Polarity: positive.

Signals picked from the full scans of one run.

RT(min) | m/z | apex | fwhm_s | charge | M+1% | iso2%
1.60 | 318.035 | 3.1e2 | 10 | - | - | -
1.62 | 280.080 | 4.8e2 | 8 | 1 | 16 | 8
1.63 | 118.028 | 8.3e2 | 10 | 1 | 10 | 8
1.63 | 639.111 | 2.5e2 | 7 | 1 | 30 | 23
1.63 | 360.037 | 1.7e2 | 9 | 1 | 20 | 14
1.66 | 333.998 | 1.8e2 | 15 | - | - | -
1.67 | 332.991 | 2.2e2 | 14 | - | - | -
1.84 | 332.126 | 6.6e2 | 3 | 1 | 20 | -
1.89 | 307.074 | 3.0e2 | 3 | 2 | 30 | -
1.89 | 613.153 | 1.7e2 | 3 | - | - | -
1.89 | 182.077 | 2.2e2 | 4 | - | - | -
1.95 | 414.155 | 1.7e2 | 3 | 1 | 21 | -
1.97 | 132.099 | 2.6e2 | 3 | - | - | -
2.00 | 121.062 | 2.4e2 | 3 | - | - | -
2.05 | 147.043 | 4.7e2 | 3 | - | - | -
2.06 | 132.098 | 3.3e2 | 4 | - | - | -
2.18 | 180.084 | 2.1e2 | 3 | - | - | -
2.19 | 124.037 | 1.8e2 | 3 | - | - | -
2.31 | 538.118 | 4.9e2 | 3 | 1 | 25 | 15
2.41 | 226.065 | 5.2e2 | 2 | - | - | -
2.55 | 240.041 | 9.2e2 | 2 | - | - | -
2.55 | 241.050 | 1.7e2 | 3 | - | - | -
2.56 | 166.081 | 6.3e2 | 3 | - | - | -
2.57 | 120.076 | 5.4e2 | 3 | 1 | 13 | -
2.65 | 384.109 | 3.1e2 | 3 | - | - | -
2.75 | 125.021 | 2.9e2 | 3 | - | - | -
2.90 | 192.137 | 3.6e2 | 2 | - | - | -
3.24 | 188.066 | 4.1e2 | 2 | - | - | -
3.24 | 205.094 | 1.8e2 | 3 | - | - | -
3.36 | 414.153 | 8.9e2 | 2 | 1 | 21 | 16
3.36 | 252.103 | 8.1e2 | 3 | 1 | 17 | 14
3.36 | 202.123 | 3.3e2 | 3 | - | - | -
3.36 | 862.214 | 2.9e2 | 2 | 1 | 42 | -
3.37 | 369.103 | 8.1e2 | 3 | 1 | 24 | -
3.37 | 130.062 | 3.7e2 | 5 | 1 | 15 | -
3.37 | 817.162 | 2.9e2 | 2 | 1 | 39 | -
3.37 | 502.979 | 2.4e2 | 4 | 1 | 20 | -
3.37 | 498.159 | 2.0e2 | 3 | 1 | 27 | -
3.37 | 422.016 | 2.2e2 | 4 | 1 | 37 | -
3.43 | 207.058 | 3.1e2 | 3 | - | - | -
3.50 | 249.082 | 2.5e2 | 3 | 1 | 12 | -
3.62 | 277.158 | 7.4e2 | 4 | 1 | 21 | -
3.74 | 741.215 | 2.0e3 | 3 | 1 | 37 | 11
3.74 | 595.157 | 5.1e2 | 3 | - | - | -
3.74 | 433.104 | 3.7e2 | 3 | - | - | -
3.83 | 635.150 | 3.7e2 | 3 | 1 | 38 | -
3.83 | 665.109 | 3.4e2 | 3 | - | - | -
3.83 | 440.034 | 3.3e2 | 4 | - | - | -
3.83 | 790.269 | 3.1e2 | 3 | - | - | -
3.83 | 607.134 | 2.7e2 | 3 | 2 | 60 | -
3.83 | 795.224 | 2.7e2 | 4 | 1 | 33 | -
3.83 | 827.155 | 2.7e2 | 3 | 1 | 42 | 22
3.83 | 826.155 | 1.7e2 | 3 | - | - | -
3.83 | 800.189 | 1.7e2 | 2 | 2 | 67 | -
3.84 | 225.068 | 1.4e3 | 3 | - | - | -
3.84 | 208.069 | 4.0e2 | 4 | - | - | -
3.84 | 404.149 | 3.2e2 | 3 | - | - | -
3.84 | 386.113 | 2.7e2 | 4 | - | - | -
3.84 | 441.039 | 2.7e2 | 4 | - | - | -
3.84 | 226.077 | 2.3e2 | 3 | - | - | -
3.84 | 411.081 | 2.0e2 | 4 | 1 | 21 | -
3.85 | 224.063 | 1.9e2 | 4 | - | - | -
3.88 | 399.113 | 8.6e2 | 3 | 1 | 22 | -
3.88 | 237.064 | 6.8e2 | 3 | 1 | 15 | 8
3.88 | 160.073 | 4.4e2 | 3 | 1 | 15 | -
3.88 | 532.990 | 1.9e2 | 3 | - | - | -
3.92 | 193.124 | 1.7e2 | 3 | - | - | -
3.97 | 741.217 | 1.8e2 | 3 | 1 | 34 | 14
3.97 | 207.058 | 7.5e2 | 3 | - | - | -
3.97 | 404.150 | 5.8e2 | 3 | 1 | 22 | -
3.97 | 225.072 | 4.0e2 | 3 | 1 | 18 | -
3.97 | 611.151 | 3.5e2 | 3 | - | - | -
3.97 | 440.033 | 2.3e2 | 4 | - | - | -
3.97 | 441.037 | 1.7e2 | 3 | - | - | -
3.97 | 425.078 | 1.7e2 | 3 | - | - | -
4.01 | 207.135 | 2.8e2 | 3 | - | - | -
4.16 | 1343.342 | 2.1e2 | 4 | 1 | 67 | 33
4.20 | 193.046 | 1.7e2 | 3 | - | - | -
4.26 | 595.156 | 2.9e3 | 3 | 1 | 33 | 8
4.26 | 433.106 | 4.8e2 | 3 | 1 | 20 | -
4.34 | 236.178 | 4.9e2 | 4 | - | - | -
4.47 | 399.115 | 2.3e2 | 3 | 1 | 26 | -
4.47 | 160.073 | 3.0e2 | 4 | - | - | -
4.47 | 237.066 | 2.4e2 | 3 | 1 | 16 | -
4.55 | 207.135 | 1.9e2 | 3 | - | - | -
4.60 | 579.160 | 2.2e3 | 4 | 1 | 31 | 9
4.60 | 433.102 | 1.2e3 | 4 | 1 | 26 | -
4.79 | 441.128 | 4.1e2 | 4 | 1 | 27 | -
4.79 | 457.103 | 1.7e2 | 4 | - | - | -
4.79 | 436.172 | 4.7e2 | 4 | 1 | 23 | -
4.79 | 472.058 | 2.0e2 | 4 | - | - | -
4.79 | 450.189 | 1.8e2 | 5 | 1 | 25 | -
4.79 | 155.068 | 1.7e2 | 4 | - | - | -
4.89 | 175.036 | 3.6e2 | 5 | 1 | 14 | -
4.89 | 1385.273 | 1.9e2 | 4 | 1 | 66 | 30
4.90 | 207.046 | 1.7e3 | 3 | - | - | -
4.90 | 1075.151 | 1.0e3 | 4 | 1 | 56 | 29
4.90 | 340.070 | 8.2e2 | 6 | - | - | -
4.90 | 1415.230 | 6.4e2 | 4 | 1 | 68 | 42
4.90 | 208.069 | 6.3e2 | 5 | 1 | 21 | 3
4.90 | 698.182 | 6.3e2 | 4 | 1 | 36 | -
4.90 | 1045.191 | 5.4e2 | 4 | 1 | 54 | -
4.90 | 323.069 | 4.9e2 | 4 | - | - | -
4.90 | 207.409 | 4.7e2 | 3 | - | - | -
4.90 | 207.477 | 3.7e2 | 4 | - | - | -
4.90 | 1074.149 | 3.4e2 | 5 | - | - | -
4.90 | 703.139 | 2.8e2 | 4 | 1 | 35 | -
4.90 | 225.073 | 2.7e2 | 5 | - | - | -
4.90 | 325.050 | 2.5e2 | 10 | 1 | 22 | -
4.90 | 681.152 | 2.4e2 | 4 | - | - | -
4.90 | 517.125 | 2.2e2 | 5 | 1 | 29 | -
4.90 | 633.099 | 1.9e2 | 4 | 1 | 44 | -
4.90 | 647.114 | 1.8e3 | 5 | 1 | 32 | 11
4.90 | 341.078 | 5.4e2 | 5 | 1 | 21 | -
4.90 | 679.138 | 2.5e2 | 4 | 1 | 54 | -
4.97 | 207.051 | 1.5e3 | 4 | - | - | -
4.97 | 735.074 | 7.2e2 | 4 | 1 | 34 | 27
4.97 | 705.115 | 3.7e2 | 4 | 1 | 31 | 12
4.97 | 734.070 | 3.7e2 | 4 | - | - | -
4.97 | 435.017 | 3.2e2 | 5 | - | - | -
4.97 | 363.062 | 1.7e2 | 5 | - | - | -
4.98 | 358.106 | 7.1e2 | 4 | 1 | 19 | -
4.98 | 395.000 | 2.9e2 | 5 | 1 | 22 | 24
4.98 | 436.019 | 1.8e2 | 4 | 1 | 32 | -
5.43 | 575.167 | 6.6e2 | 5 | 1 | 32 | 9
5.73 | 369.111 | 2.0e2 | 6 | 1 | 25 | -
5.90 | 236.108 | 7.8e2 | 7 | 1 | 18 | 14
5.90 | 398.159 | 5.1e2 | 7 | 1 | 21 | 15
5.90 | 532.035 | 1.9e2 | 7 | 1 | 25 | 48
5.91 | 451.071 | 3.1e2 | 7 | 1 | 30 | 19
5.91 | 138.126 | 1.7e2 | 7 | - | - | -
8.28 | 158.959 | 2.6e2 | 331 | 1 | 11 | -
8.91 | 387.169 | 1.6e3 | 18 | 1 | 33 | 7
8.91 | 404.200 | 3.6e2 | 8 | 1 | 26 | -
8.91 | 105.068 | 2.2e2 | 15 | 1 | 12 | -
8.92 | 790.370 | 1.9e2 | 6 | 1 | 47 | -
8.93 | 418.215 | 2.7e2 | 37 | - | - | -
14.98 | 282.272 | 7.3e2 | 15 | 1 | 24 | -
15.20 | 112.014 | 5.1e2 | 57 | - | - | -
15.24 | 480.442 | 1.9e2 | 35 | - | - | -
15.24 | 468.439 | 1.8e2 | 30 | - | - | -
15.29 | 100.507 | 2.8e2 | 47 | - | - | -
15.31 | 111.015 | 9.3e2 | 109 | - | - | -
15.31 | 139.987 | 3.0e2 | 56 | - | - | -
15.31 | 184.984 | 2.3e2 | 46 | - | - | -
15.32 | 494.460 | 2.1e2 | 63 | - | - | -
15.35 | 482.455 | 2.0e2 | 11 | 1 | 46 | -
15.38 | 532.475 | 1.7e2 | 32 | - | - | -
15.40 | 111.520 | 2.0e2 | 49 | - | - | -
15.42 | 184.984 | 2.6e2 | 33 | - | - | -
15.42 | 506.462 | 2.0e2 | 40 | - | - | -
15.46 | 482.456 | 1.9e2 | 10 | - | - | -
15.46 | 546.495 | 1.7e2 | 3 | - | - | -
15.52 | 532.471 | 1.8e2 | 25 | - | - | -
15.53 | 496.472 | 2.3e2 | 26 | - | - | -
15.61 | 508.474 | 2.5e2 | 84 | - | - | -
15.62 | 566.549 | 1.7e2 | 29 | - | - | -
15.64 | 548.506 | 2.5e2 | 66 | - | - | -
15.64 | 572.470 | 2.1e2 | 26 | - | - | -
15.65 | 482.451 | 1.9e2 | 4 | - | - | -
15.65 | 521.471 | 1.7e2 | 20 | - | - | -
15.72 | 560.507 | 1.9e2 | 16 | - | - | -
15.74 | 521.463 | 1.7e2 | 5 | - | - | -
15.77 | 614.506 | 2.1e2 | 8 | - | - | -
15.77 | 423.354 | 1.7e2 | 24 | - | - | -
15.78 | 536.507 | 2.9e2 | 42 | - | - | -
15.78 | 454.386 | 1.7e2 | 6 | - | - | -
15.80 | 523.482 | 1.9e2 | 8 | - | - | -
15.80 | 535.486 | 1.8e2 | 16 | - | - | -
15.81 | 510.487 | 2.6e2 | 80 | - | - | -
15.81 | 520.475 | 2.2e2 | 62 | - | - | -
15.81 | 506.459 | 1.8e2 | 21 | - | - | -
15.81 | 526.523 | 1.8e2 | 21 | - | - | -
15.82 | 512.505 | 1.8e2 | 57 | - | - | -
15.83 | 538.518 | 2.7e2 | 5 | - | - | -
15.83 | 533.466 | 1.8e2 | 8 | - | - | -
15.84 | 574.520 | 2.1e2 | 30 | - | - | -
15.84 | 523.490 | 1.8e2 | 33 | - | - | -
15.84 | 519.449 | 1.7e2 | 7 | - | - | -
15.85 | 534.492 | 2.6e2 | 34 | - | - | -
15.86 | 550.521 | 2.9e2 | 67 | - | - | -
15.86 | 480.435 | 1.7e2 | 13 | - | - | -
15.86 | 511.486 | 1.6e2 | 20 | - | - | -
15.86 | 552.537 | 2.9e2 | 34 | 1 | 46 | -
15.86 | 482.434 | 2.5e2 | 10 | - | - | -
15.86 | 440.355 | 2.0e2 | 6 | - | - | -
15.86 | 509.471 | 1.9e2 | 20 | - | - | -
15.87 | 395.215 | 1.7e2 | 9 | 1 | 29 | -
15.88 | 562.521 | 2.5e2 | 54 | - | - | -
15.88 | 531.444 | 1.9e2 | 5 | - | - | -
15.88 | 580.563 | 1.8e2 | 22 | - | - | -
15.89 | 454.390 | 2.0e2 | 7 | - | - | -
15.89 | 549.502 | 1.9e2 | 55 | - | - | -
15.89 | 493.439 | 1.7e2 | 35 | - | - | -
15.90 | 524.505 | 3.1e2 | 51 | - | - | -
15.90 | 535.478 | 2.1e2 | 7 | - | - | -
15.90 | 600.509 | 1.9e2 | 12 | - | - | -
15.90 | 545.454 | 1.7e2 | 5 | - | - | -
15.91 | 564.537 | 2.9e2 | 59 | - | - | -
15.91 | 522.488 | 2.7e2 | 108 | - | - | -
15.91 | 576.533 | 2.4e2 | 73 | - | - | -
15.91 | 586.496 | 1.8e2 | 9 | - | - | -
15.91 | 440.360 | 2.2e2 | 4 | - | - | -
15.91 | 560.502 | 2.0e2 | 22 | - | - | -
15.91 | 537.503 | 1.8e2 | 54 | - | - | -
15.91 | 565.532 | 1.8e2 | 6 | - | - | -
15.95 | 572.465 | 2.3e2 | 19 | - | - | -
15.95 | 496.467 | 2.1e2 | 26 | - | - | -
15.95 | 546.488 | 1.9e2 | 41 | - | - | -
15.95 | 554.552 | 1.8e2 | 14 | - | - | -
15.95 | 606.577 | 1.7e2 | 15 | - | - | -
15.95 | 615.501 | 1.7e2 | 6 | - | - | -
15.96 | 590.549 | 2.1e2 | 71 | - | - | -
15.96 | 533.459 | 1.9e2 | 7 | - | - | -
15.96 | 507.456 | 1.7e2 | 37 | - | - | -
15.96 | 477.404 | 1.6e2 | 23 | - | - | -
15.96 | 534.487 | 2.3e2 | 18 | - | - | -
15.97 | 533.467 | 1.8e2 | 4 | - | - | -
15.98 | 535.485 | 1.7e2 | 4 | - | - | -
15.99 | 547.471 | 1.9e2 | 10 | - | - | -
16.00 | 509.463 | 1.7e2 | 7 | - | - | -
16.01 | 284.290 | 3.2e2 | 9 | 1 | 26 | -
16.01 | 532.470 | 1.8e2 | 4 | - | - | -
16.01 | 494.456 | 1.7e2 | 3 | - | - | -
16.02 | 602.547 | 1.7e2 | 19 | - | - | -
16.02 | 495.448 | 1.7e2 | 6 | - | - | -
16.02 | 517.432 | 1.6e2 | 24 | - | - | -
16.03 | 594.576 | 1.6e2 | 18 | - | - | -
16.03 | 465.396 | 1.6e2 | 4 | - | - | -
16.04 | 614.505 | 2.3e2 | 5 | - | - | -
16.04 | 532.454 | 2.1e2 | 3 | - | - | -
16.05 | 540.534 | 1.9e2 | 4 | - | - | -
16.06 | 606.581 | 2.0e2 | 7 | - | - | -
16.07 | 538.521 | 2.7e2 | 66 | - | - | -
16.07 | 523.482 | 2.0e2 | 22 | - | - | -
16.08 | 310.303 | 6.9e2 | 8 | 1 | 27 | -
16.08 | 552.533 | 2.6e2 | 45 | 1 | 50 | -
16.08 | 423.352 | 1.9e2 | 52 | - | - | -
16.09 | 465.399 | 1.9e2 | 17 | - | - | -
16.10 | 506.456 | 1.6e2 | 8 | - | - | -
16.11 | 532.445 | 2.4e2 | 6 | - | - | -
16.11 | 426.385 | 1.7e2 | 10 | - | - | -
16.12 | 578.551 | 2.5e2 | 53 | 1 | 58 | -
16.12 | 614.495 | 2.3e2 | 7 | - | - | -
16.12 | 535.479 | 2.0e2 | 17 | - | - | -
16.13 | 600.501 | 1.9e2 | 9 | - | - | -
16.13 | 539.516 | 1.7e2 | 8 | - | - | -
16.13 | 531.418 | 3.6e2 | 9 | - | - | -
16.13 | 509.463 | 1.8e2 | 11 | - | - | -
16.13 | 588.530 | 1.7e2 | 22 | - | - | -
16.14 | 445.329 | 2.2e2 | 35 | - | - | -
16.14 | 563.505 | 1.8e2 | 9 | - | - | -
16.15 | 454.380 | 2.0e2 | 16 | - | - | -
16.16 | 546.478 | 1.8e2 | 13 | - | - | -
16.16 | 468.408 | 1.7e2 | 7 | - | - | -
16.17 | 477.399 | 1.8e2 | 47 | - | - | -
16.19 | 606.574 | 1.9e2 | 10 | - | - | -
16.19 | 554.550 | 1.9e2 | 33 | - | - | -
16.20 | 549.503 | 1.7e2 | 5 | - | - | -
16.21 | 566.551 | 2.6e2 | 61 | 1 | 45 | -
16.21 | 540.536 | 1.7e2 | 8 | - | - | -
16.22 | 533.461 | 1.9e2 | 40 | - | - | -
16.23 | 336.317 | 2.1e2 | 7 | 1 | 28 | -
16.23 | 570.461 | 2.1e2 | 26 | - | - | -
16.23 | 545.462 | 1.9e2 | 14 | - | - | -
16.23 | 496.456 | 1.9e2 | 6 | - | - | -
16.23 | 560.498 | 1.8e2 | 12 | - | - | -
16.23 | 435.359 | 1.8e2 | 27 | - | - | -
16.24 | 592.564 | 2.2e2 | 40 | - | - | -
16.24 | 604.561 | 1.9e2 | 37 | - | - | -
16.24 | 491.417 | 1.9e2 | 30 | - | - | -
16.24 | 487.378 | 1.7e2 | 40 | - | - | -
16.24 | 573.474 | 1.7e2 | 11 | - | - | -
16.24 | 545.454 | 1.7e2 | 7 | - | - | -
16.25 | 482.420 | 2.3e2 | 5 | - | - | -
16.26 | 445.325 | 1.8e2 | 6 | - | - | -
16.26 | 537.495 | 1.7e2 | 9 | - | - | -
16.27 | 463.388 | 1.7e2 | 35 | - | - | -
16.27 | 410.343 | 1.7e2 | 7 | - | - | -
16.28 | 614.501 | 2.2e2 | 3 | - | - | -
16.28 | 594.576 | 1.8e2 | 17 | - | - | -
16.30 | 519.450 | 1.9e2 | 21 | - | - | -
16.30 | 479.416 | 1.8e2 | 52 | - | - | -
16.30 | 517.431 | 1.7e2 | 5 | - | - | -
16.30 | 628.190 | 1.7e2 | 5 | 1 | 64 | 48
16.30 | 543.444 | 1.7e2 | 29 | - | - | -
16.31 | 590.554 | 1.8e2 | 5 | - | - | -
16.32 | 491.412 | 1.8e2 | 7 | - | - | -
16.34 | 562.512 | 2.0e2 | 17 | - | - | -
16.34 | 447.357 | 1.9e2 | 29 | - | - | -
16.34 | 600.501 | 1.8e2 | 8 | - | - | -
16.34 | 545.460 | 1.8e2 | 9 | - | - | -
16.34 | 563.501 | 1.7e2 | 12 | - | - | -
16.35 | 493.434 | 1.8e2 | 42 | - | - | -
16.35 | 587.493 | 1.7e2 | 7 | - | - | -
16.36 | 503.412 | 1.8e2 | 9 | - | - | -
16.37 | 615.504 | 1.8e2 | 15 | - | - | -
16.39 | 529.424 | 2.1e2 | 48 | - | - | -
16.39 | 465.394 | 1.8e2 | 7 | - | - | -
16.39 | 517.433 | 1.8e2 | 7 | - | - | -
16.39 | 454.372 | 1.8e2 | 5 | - | - | -
16.39 | 523.478 | 1.7e2 | 28 | - | - | -
16.39 | 586.489 | 1.7e2 | 10 | - | - | -
16.39 | 562.522 | 1.7e2 | 4 | - | - | -
16.40 | 557.456 | 1.7e2 | 30 | - | - | -
16.40 | 510.476 | 1.8e2 | 4 | - | - | -
16.42 | 614.499 | 2.2e2 | 6 | - | - | -
16.42 | 468.400 | 2.0e2 | 15 | - | - | -
16.42 | 491.414 | 1.8e2 | 3 | - | - | -
16.42 | 509.463 | 1.7e2 | 34 | - | - | -
16.42 | 546.475 | 1.7e2 | 8 | - | - | -
16.43 | 454.378 | 1.9e2 | 6 | - | - | -
16.44 | 482.417 | 2.3e2 | 11 | - | - | -
16.44 | 604.557 | 1.9e2 | 10 | - | - | -
16.44 | 658.523 | 1.7e2 | 5 | - | - | -
16.45 | 524.493 | 1.9e2 | 7 | - | - | -
16.45 | 604.566 | 1.9e2 | 5 | - | - | -
16.45 | 876.659 | 1.8e2 | 6 | 1 | 61 | -
16.45 | 565.499 | 1.7e2 | 5 | - | - | -
16.46 | 561.473 | 1.9e2 | 22 | - | - | -
16.46 | 521.461 | 1.8e2 | 20 | - | - | -
16.47 | 832.627 | 2.4e2 | 8 | 1 | 55 | 32
16.48 | 379.298 | 1.8e2 | 90 | - | - | -
16.49 | 572.452 | 2.2e2 | 10 | - | - | -
16.49 | 605.533 | 2.0e2 | 6 | - | - | -
16.49 | 537.488 | 1.8e2 | 5 | - | - | -
16.49 | 606.573 | 1.8e2 | 6 | - | - | -
16.50 | 535.474 | 1.9e2 | 12 | - | - | -
16.50 | 529.430 | 1.8e2 | 5 | - | - | -
16.51 | 564.531 | 2.2e2 | 22 | - | - | -
16.51 | 538.521 | 1.8e2 | 4 | - | - | -
16.51 | 449.373 | 1.8e2 | 43 | - | - | -
16.51 | 702.553 | 1.7e2 | 3 | - | - | -
16.51 | 788.603 | 2.9e2 | 8 | - | - | -
16.52 | 609.535 | 1.7e2 | 3 | - | - | -
16.52 | 606.580 | 1.7e2 | 4 | - | - | -
16.53 | 744.577 | 3.6e2 | 8 | 1 | 51 | 34
16.53 | 701.557 | 2.0e2 | 7 | - | - | -
16.53 | 496.463 | 1.7e2 | 6 | - | - | -
16.54 | 503.414 | 1.8e2 | 24 | - | - | -
16.55 | 101.069 | 4.4e2 | 129 | - | - | -
16.55 | 562.515 | 1.7e2 | 9 | - | - | -
16.56 | 468.399 | 1.8e2 | 11 | - | - | -
16.56 | 702.543 | 1.7e2 | 23 | 1 | 62 | -
16.57 | 447.317 | 5.9e2 | 5 | - | - | -
16.57 | 700.552 | 4.3e2 | 7 | - | - | -
16.57 | 578.546 | 2.1e2 | 20 | - | - | -
16.57 | 526.425 | 2.0e2 | 95 | - | - | -
16.57 | 600.499 | 1.8e2 | 17 | - | - | -
16.58 | 543.438 | 1.8e2 | 7 | - | - | -
16.59 | 656.529 | 4.4e2 | 9 | - | - | -
16.59 | 489.385 | 1.9e2 | 5 | - | - | -
16.59 | 589.500 | 1.7e2 | 5 | - | - | -
16.60 | 565.504 | 2.0e2 | 4 | - | - | -
16.61 | 575.478 | 1.9e2 | 5 | - | - | -
16.61 | 454.377 | 1.8e2 | 12 | - | - | -
16.62 | 612.504 | 3.8e2 | 9 | 1 | 62 | -
16.62 | 593.530 | 2.1e2 | 6 | - | - | -
16.62 | 572.459 | 2.1e2 | 3 | - | - | -
16.62 | 482.414 | 2.0e2 | 3 | - | - | -
16.62 | 531.433 | 1.9e2 | 7 | - | - | -
16.62 | 626.533 | 1.7e2 | 5 | - | - | -
16.62 | 547.455 | 2.0e2 | 5 | - | - | -
16.62 | 608.571 | 2.0e2 | 7 | - | - | -
16.63 | 573.452 | 2.6e2 | 7 | - | - | -
16.63 | 529.421 | 2.3e2 | 9 | - | - | -
16.63 | 580.565 | 1.8e2 | 5 | - | - | -
16.63 | 632.576 | 1.6e2 | 10 | - | - | -
16.64 | 568.472 | 3.5e2 | 6 | 1 | 57 | 61
16.65 | 538.494 | 2.6e2 | 6 | - | - | -
16.65 | 614.495 | 2.4e2 | 10 | - | - | -
16.65 | 569.476 | 2.3e2 | 5 | - | - | -
16.65 | 536.498 | 1.8e2 | 4 | - | - | -
16.65 | 607.534 | 1.7e2 | 5 | - | - | -
16.66 | 524.460 | 3.9e2 | 4 | - | - | -
16.66 | 604.557 | 1.9e2 | 8 | - | - | -
16.66 | 609.529 | 1.7e2 | 4 | - | - | -
16.67 | 529.416 | 2.7e2 | 8 | - | - | -
16.67 | 525.463 | 2.5e2 | 6 | - | - | -
16.67 | 485.378 | 2.3e2 | 103 | 1 | 48 | -
16.67 | 570.457 | 2.1e2 | 5 | - | - | -
16.67 | 605.535 | 1.9e2 | 4 | - | - | -
16.68 | 441.357 | 2.1e2 | 5 | - | - | -
16.68 | 606.578 | 2.0e2 | 14 | - | - | -
16.68 | 463.387 | 1.7e2 | 27 | - | - | -
16.68 | 494.449 | 1.8e2 | 44 | - | - | -
16.68 | 441.351 | 1.7e2 | 8 | - | - | -
16.69 | 480.422 | 2.1e2 | 39 | - | - | -
16.69 | 550.513 | 2.0e2 | 20 | - | - | -
16.69 | 563.505 | 1.8e2 | 6 | - | - | -
16.69 | 535.474 | 1.7e2 | 4 | - | - | -
16.70 | 391.274 | 1.7e3 | 4 | - | - | -
16.70 | 413.261 | 5.5e2 | 5 | 1 | 33 | -
16.70 | 149.021 | 4.9e2 | 4 | - | - | -
16.70 | 803.541 | 2.8e2 | 3 | - | - | -
16.70 | 531.443 | 2.0e2 | 11 | - | - | -
16.70 | 593.525 | 1.8e2 | 4 | - | - | -
16.71 | 392.282 | 5.8e2 | 4 | - | - | -
16.71 | 279.154 | 2.5e2 | 4 | - | - | -
16.71 | 566.547 | 2.1e2 | 8 | - | - | -
